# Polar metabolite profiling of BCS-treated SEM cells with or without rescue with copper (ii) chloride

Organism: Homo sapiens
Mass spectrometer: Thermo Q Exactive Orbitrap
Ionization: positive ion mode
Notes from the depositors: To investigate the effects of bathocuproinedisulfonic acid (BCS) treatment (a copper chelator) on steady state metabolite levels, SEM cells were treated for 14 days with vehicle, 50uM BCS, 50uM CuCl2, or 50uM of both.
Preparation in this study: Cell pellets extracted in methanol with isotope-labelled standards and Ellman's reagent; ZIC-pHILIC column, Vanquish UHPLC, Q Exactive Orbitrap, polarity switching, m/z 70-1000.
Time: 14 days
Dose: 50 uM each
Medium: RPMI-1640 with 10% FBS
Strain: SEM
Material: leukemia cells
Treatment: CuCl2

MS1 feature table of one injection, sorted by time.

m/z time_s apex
204.050 660 2.1e5
482.996 660 1.6e5
140.034 660 1.3e5
268.967 660 1.2e5
286.248 660 8.0e4
247.226 660 7.1e4
329.097 660 7.0e4
389.069 660 6.5e4
337.030 661 7.3e5
249.060 661 4.2e5
276.071 661 2.4e5
307.076 661 2.3e5
431.100 661 1.7e5
454.997 661 9.4e4
408.005 661 7.2e4
339.025 661 7.1e4
304.050 661 6.7e4
348.055 661 6.4e4
158.081 661 6.1e4
154.097 661 6.1e4
136.062 663 6.3e5
228.050 663 6.2e5
246.985 663 3.1e5
319.063 663 2.4e5
219.050 663 1.7e5
224.076 663 1.5e5
335.058 663 1.1e5
366.065 663 8.6e4
330.102 663 8.5e4
319.019 663 7.9e4
155.034 663 7.1e4
185.044 663 7.0e4
330.028 663 6.5e4
210.061 664 6.3e5
365.081 664 5.2e5
589.042 664 4.1e5
226.056 664 3.2e5
274.056 664 2.2e5
759.967 664 1.9e5
191.066 664 1.8e5
